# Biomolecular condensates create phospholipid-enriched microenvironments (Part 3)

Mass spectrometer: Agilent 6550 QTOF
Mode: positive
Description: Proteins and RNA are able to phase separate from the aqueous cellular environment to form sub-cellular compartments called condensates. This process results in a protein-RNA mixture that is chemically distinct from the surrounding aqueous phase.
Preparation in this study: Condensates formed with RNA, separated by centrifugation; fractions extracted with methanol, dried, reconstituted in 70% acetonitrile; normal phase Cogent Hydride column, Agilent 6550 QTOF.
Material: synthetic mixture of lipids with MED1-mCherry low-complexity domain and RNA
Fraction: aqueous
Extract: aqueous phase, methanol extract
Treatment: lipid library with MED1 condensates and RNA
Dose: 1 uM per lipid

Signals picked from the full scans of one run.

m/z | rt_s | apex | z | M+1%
487.298 | 67 | 6.6e5 | 1 | 29
545.350 | 67 | 2.9e5 | 1 | 39
565.275 | 67 | 2.6e5 | 1 | 35
582.301 | 67 | 1.0e5 | 1 | 36
532.355 | 67 | 7.2e4 | 1 | 38
295.184 | 69 | 5.8e4 | - | -
930.191 | 71 | 8.9e4 | 1 | 36
189.087 | 72 | 1.6e5 | - | -
59.059 | 72 | 5.3e4 | - | -
315.081 | 73 | 8.2e5 | 1 | 11
294.178 | 73 | 4.5e5 | - | -
351.227 | 73 | 7.5e4 | - | -
331.054 | 73 | 6.3e4 | - | -
353.233 | 73 | 5.9e4 | - | -
927.427 | 76 | 1.5e5 | 1 | 58
869.375 | 77 | 2.8e6 | 1 | 56
901.346 | 77 | 6.8e4 | - | -
1179.465 | 77 | 5.7e4 | 1 | 26
801.553 | 78 | 7.9e4 | 1 | 53
1344.575 | 79 | 8.5e4 | 2 | 177
663.455 | 80 | 2.0e6 | 1 | 44
902.396 | 80 | 4.9e5 | 1 | 60
680.481 | 80 | 1.1e5 | 1 | 44
721.507 | 80 | 5.0e4 | 1 | 54
885.370 | 81 | 1.9e6 | 1 | 56
654.332 | 81 | 1.3e5 | 1 | 35
637.306 | 81 | 4.8e4 | 1 | 38
1177.459 | 82 | 2.2e5 | 1 | 65
473.318 | 82 | 6.7e4 | 1 | 46
943.421 | 82 | 4.4e4 | 1 | 63
438.271 | 83 | 5.6e4 | - | -
502.317 | 84 | 9.4e5 | 1 | 30
485.291 | 84 | 9.1e5 | 1 | 29
392.255 | 84 | 3.6e5 | - | -
543.343 | 84 | 1.2e5 | - | -
337.201 | 84 | 5.5e4 | - | -
452.323 | 85 | 6.1e5 | 1 | 23
393.288 | 87 | 2.0e7 | 1 | 28
376.261 | 87 | 9.4e6 | 1 | 21
751.513 | 87 | 2.2e6 | 1 | 44
338.343 | 87 | 2.0e6 | 1 | 21
226.181 | 87 | 7.2e5 | 1 | 15
768.539 | 87 | 5.6e5 | 1 | 45
228.196 | 87 | 5.5e5 | 1 | 15
244.191 | 87 | 2.6e5 | 1 | 15
208.170 | 87 | 1.2e5 | - | -
675.676 | 87 | 1.2e5 | 1 | 53
773.494 | 87 | 1.0e5 | 1 | 48
198.185 | 87 | 7.5e4 | - | -
191.143 | 87 | 5.1e4 | - | -
668.350 | 87 | 4.2e4 | - | -
173.132 | 87 | 3.9e4 | - | -
398.241 | 88 | 1.5e5 | 1 | 27
209.155 | 88 | 9.4e4 | - | -
214.181 | 88 | 4.0e4 | - | -
421.318 | 91 | 6.5e4 | - | -
409.280 | 91 | 4.0e4 | - | -
336.322 | 92 | 4.8e5 | 1 | 23
404.204 | 92 | 1.4e5 | - | -
294.202 | 93 | 3.9e5 | - | -
387.178 | 93 | 3.2e5 | - | -
448.359 | 93 | 1.3e5 | 1 | 29
266.206 | 93 | 1.2e5 | - | -
370.328 | 93 | 1.2e5 | - | -
368.313 | 93 | 1.1e5 | - | -
435.315 | 93 | 6.2e4 | - | -
312.211 | 93 | 5.2e4 | - | -
395.353 | 94 | 9.4e4 | 1 | 17
366.298 | 94 | 6.0e4 | - | -
400.302 | 94 | 5.2e4 | - | -
256.223 | 94 | 5.2e4 | - | -
384.307 | 94 | 4.0e4 | - | -
492.388 | 95 | 1.4e5 | - | -
458.347 | 95 | 7.0e4 | 1 | 30
380.336 | 95 | 5.4e4 | - | -
444.377 | 95 | 4.2e4 | - | -
229.195 | 96 | 1.2e5 | - | -
330.030 | 96 | 7.1e4 | - | -
466.409 | 96 | 6.7e4 | - | -
228.195 | 97 | 9.0e5 | 1 | 14
438.379 | 97 | 8.9e5 | 1 | 25
420.331 | 97 | 1.0e5 | - | -
536.415 | 97 | 9.2e4 | 1 | 35
211.168 | 97 | 5.4e4 | - | -
193.157 | 97 | 5.1e4 | - | -
452.393 | 97 | 5.0e4 | - | -
310.201 | 98 | 5.3e5 | 1 | 20
279.092 | 98 | 2.6e5 | - | -
424.362 | 98 | 1.8e5 | - | -
294.177 | 98 | 1.7e5 | - | -
272.221 | 98 | 1.6e5 | - | -
254.211 | 98 | 1.6e5 | - | -
214.180 | 98 | 9.1e4 | 1 | 15
552.483 | 98 | 7.4e4 | - | -
481.400 | 98 | 7.2e4 | - | -
386.324 | 98 | 5.5e4 | - | -
260.164 | 98 | 4.9e4 | - | -
471.378 | 98 | 4.3e4 | 1 | 35
453.369 | 99 | 1.9e6 | 1 | 27
493.361 | 99 | 1.6e5 | - | -
